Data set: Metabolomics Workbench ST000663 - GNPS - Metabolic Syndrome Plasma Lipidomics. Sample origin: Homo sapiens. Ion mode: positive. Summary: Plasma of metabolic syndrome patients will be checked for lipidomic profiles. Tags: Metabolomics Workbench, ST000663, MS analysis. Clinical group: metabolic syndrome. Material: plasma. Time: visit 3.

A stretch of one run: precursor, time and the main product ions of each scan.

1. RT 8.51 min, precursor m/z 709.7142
large, over 30% | 709.7157, 88.1124, 604.5970
medium, 5 to 30% | 264.2649, 622.5983
small, up to 5% | 630.6185, 668.2306, 586.5862, 282.2849, 319.2192, 664.4496, 59.0628

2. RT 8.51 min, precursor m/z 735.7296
large, over 30% | 735.7278, 88.1131
medium, 5 to 30% | 630.6128, 648.6265, 264.2690, 612.6019
small, up to 5% | 184.0720, 282.2791, 419.2895

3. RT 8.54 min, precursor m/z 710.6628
large, over 30% | 88.1134, 605.6098, 710.6600, 89.1195
medium, 5 to 30% | 653.2356, 692.5559, 669.2135, 587.5869, 692.5309, 165.0935, 264.2615
small, up to 5% | 264.2772, 430.3776, 237.2430

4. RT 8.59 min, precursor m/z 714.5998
large, over 30% | 369.3496, 714.6086
medium, 5 to 30% | 369.3315, 135.1147, 257.2376, 679.5618, 147.1167, 295.2252, 241.1992
small, up to 5% | 547.0244, 203.1769, 277.2124

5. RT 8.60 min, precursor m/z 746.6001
large, over 30% | 746.5972
medium, 5 to 30% | 369.3469, 432.3534, 430.3335, 450.3664
small, up to 5% | 605.5435, 184.0823, 184.0714, 448.3521, 729.5548, 668.5767, 450.3446, 282.2846, 430.3464, 175.1447, 668.5438

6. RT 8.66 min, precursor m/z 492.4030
large, over 30% | 102.1283, 363.1729
medium, 5 to 30% | 419.2348, 475.2814, 419.2174, 475.3034, 307.1101
small, up to 5% | 251.0409, 88.1150, 251.0559

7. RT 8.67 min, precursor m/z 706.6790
large, over 30% | 706.6788
medium, 5 to 30% | 411.3418, 689.5687, 409.3335, 671.5468, 333.2754, 407.3128, 573.4957, 601.5131, 547.4706, 689.5376, 385.3434, 59.0619, 435.3524, 370.3507, 461.3700, 339.2904, 648.6166, 369.3478, 630.6169, 261.2223, 688.6255

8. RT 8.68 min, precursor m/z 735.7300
large, over 30% | 735.7320
medium, 5 to 30% | 630.6078, 618.6099, 88.1130, 644.6169, 184.0711
small, up to 5% | 600.6127, 419.3301, 718.5158, 700.5716, 636.6154, 610.2502, 264.2639, 437.3424, 648.6202, 338.2749, 262.2465, 648.6364, 278.2883, 250.2448, 628.2659

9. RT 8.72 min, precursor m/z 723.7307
large, over 30% | 723.7282, 88.1134
medium, 5 to 30% | 618.6122, 370.3565, 369.3512, 636.6262
small, up to 5% | 264.2677, 600.6108, 706.4995, 670.5567, 706.5577, 688.5670, 301.2166, 624.6258, 250.2538

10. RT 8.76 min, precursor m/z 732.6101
large, over 30% | 732.6095
medium, 5 to 30% | 599.5144, 435.3481, 184.0732, 545.4573, 437.3628, 715.5801, 461.3705, 359.2913, 487.3595
small, up to 5% | 433.3231, 515.4161, 697.5870, 437.3434, 573.4694, 339.2878, 573.4908, 715.6110, 243.2042, 409.3400, 517.4334, 215.1776

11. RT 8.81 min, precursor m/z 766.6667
large, over 30% | 766.6642
medium, 5 to 30% | 88.1135
small, up to 5% | 764.1592, 581.5471, 184.0728, 684.6352, 577.5100, 171.1168, 102.1331

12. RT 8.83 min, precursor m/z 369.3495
large, over 30% | 369.3484, 266.9808
medium, 5 to 30% | 161.1296, 192.9534, 163.1486, 182.9671, 164.9531
small, up to 5% | 247.2422, 109.0992, 205.1904, 287.2716, 149.1320, 133.1048, 229.1929, 164.9653, 105.0685, 215.1725, 135.1118, 135.1216, 119.0831, 261.2574

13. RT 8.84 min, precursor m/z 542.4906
large, over 30% | 542.4851, 165.0895
medium, 5 to 30% | 525.3552, 165.1004, 507.3405, 205.1247

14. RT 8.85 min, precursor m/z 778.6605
large, over 30% | 778.6538, 743.6174, 761.6313
medium, 5 to 30% | 473.3315, 725.5739, 237.0415, 221.0437, 491.3426, 743.1979, 479.2923, 100.1132, 447.1202, 507.3302, 760.6237, 743.5717, 743.2281, 718.6260, 281.0510
small, up to 5% | 239.0547, 519.1337, 489.3343, 373.0893

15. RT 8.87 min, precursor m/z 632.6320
large, over 30% | 632.6286
medium, 5 to 30% | 278.2820, 264.2685, 614.6179
small, up to 5% | 282.2782, 296.2961, 614.6420, 266.2847, 602.6289, 252.2666, 292.3008

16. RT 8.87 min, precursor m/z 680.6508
large, over 30% | 663.4499, 551.3254
medium, 5 to 30% | 607.3820, 495.2621, 662.6452, 644.6309, 439.2004, 381.3374, 264.2668, 680.6439, 278.2825
small, up to 5% | 370.3547, 632.6382, 645.5734, 645.5997, 663.5875, 339.2855, 662.6229, 645.5493

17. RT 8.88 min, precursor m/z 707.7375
large, over 30% | 707.7343, 88.1141
medium, 5 to 30% | 672.5932, 620.6317, 337.2748, 639.6381, 644.6438, 644.6253, 592.5685, 410.3647, 690.5884, 251.2659, 368.3303, 626.6055
small, up to 5% | 602.6254, 266.2860, 59.0608, 262.2537, 82.9444, 83.0907, 279.2872, 277.2906

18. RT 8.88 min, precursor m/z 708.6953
large, over 30% | 708.6946, 411.3466, 491.4040
medium, 5 to 30% | 519.4399, 59.0630, 409.3325, 437.3600, 463.3795, 632.6312, 547.4693
small, up to 5% | 465.3861, 521.4532, 691.5093, 88.1127, 673.5740, 673.5985, 155.1450, 691.5767, 264.2646, 667.2395, 263.2328, 575.4949

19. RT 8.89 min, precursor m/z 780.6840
large, over 30% | 721.4757, 780.6930, 184.0715
medium, 5 to 30% | 745.6113, 493.3436, 597.4850, 745.6405, 575.5065, 102.1275, 720.5842, 146.9834, 402.1843, 763.6265, 166.0991, 577.4501, 475.3394
small, up to 5% | 165.0902, 239.0381

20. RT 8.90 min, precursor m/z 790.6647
large, over 30% | 605.5469, 773.6000, 730.4584, 647.5400, 184.0716
medium, 5 to 30% | 772.5226, 88.1112, 788.0000, 731.5020

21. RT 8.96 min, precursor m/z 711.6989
large, over 30% | 711.6935, 650.6813, 264.2715, 693.6234, 59.0655, 436.3750
medium, 5 to 30% | 282.2767, 632.6158, 632.6371

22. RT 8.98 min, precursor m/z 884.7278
large, over 30% | 884.7245, 867.7013
medium, 5 to 30% | 587.4643, 613.4780, 573.4875, 589.4766, 597.4850, 849.6837, 599.5053, 277.2156
small, up to 5% | 866.6940, 589.4990, 611.4535, 184.0707, 585.4414, 611.4800, 575.4821, 601.5204, 563.4618, 783.5719, 179.1342, 881.9089

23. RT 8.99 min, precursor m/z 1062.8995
large, over 30% | 672.6241, 1062.8915
medium, 5 to 30% | 413.2649, 1045.8447
small, up to 5% | 310.3094

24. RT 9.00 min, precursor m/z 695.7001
large, over 30% | 580.5349, 632.6340
medium, 5 to 30% | 264.2690, 650.6442, 660.6014
small, up to 5% | 579.5256

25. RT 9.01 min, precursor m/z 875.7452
large, over 30% | 788.5994, 184.0736, 788.6268, 715.4641, 59.0634, 673.6170
medium, 5 to 30% | 840.7122, 602.5117, 857.5595, 815.5826, 549.4820, 774.5970, 714.4836, 787.5959, 689.6266, 687.6378, 604.5164, 575.5005, 787.6212, 780.5039, 771.5988, 758.5955

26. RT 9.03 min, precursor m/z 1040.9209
large, over 30% | 632.6320, 650.6425
medium, 5 to 30% | 614.6219
small, up to 5% | 731.4949, 1023.8383, 264.2672, 980.6204, 184.0732

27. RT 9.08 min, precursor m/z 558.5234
large, over 30% | 558.5226
medium, 5 to 30% | 165.0892, 130.1606, 556.7449
small, up to 5% | 369.3552, 130.1732, 168.1267, 165.1098, 88.1150, 151.1120

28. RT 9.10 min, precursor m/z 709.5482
large, over 30% | 709.5468
medium, 5 to 30% | 664.6680, 646.6477, 646.6782, 278.2850, 646.6034, 550.4722, 549.4726, 323.1968
small, up to 5% | 264.2680

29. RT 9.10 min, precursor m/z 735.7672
large, over 30% | 576.5029
medium, 5 to 30% | 575.4921, 735.7673, 438.3583, 462.3637, 435.3461, 464.3767, 437.3553, 88.1125, 602.5092, 548.4761, 436.3501, 648.6591, 718.6071, 522.4415, 718.5742, 490.3971, 440.3900, 184.0735, 463.3640, 461.3625, 546.4464

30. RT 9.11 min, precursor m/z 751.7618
large, over 30% | 751.7554, 88.1133
medium, 5 to 30% | 646.6456, 664.6605, 710.3713
small, up to 5% | 628.6349, 383.2177, 652.6660, 278.2848, 733.5453, 625.4666, 369.3542, 705.5257, 665.4830, 710.4111, 264.2668, 433.3517, 432.3586, 585.4399, 679.5245, 634.6562, 365.2072
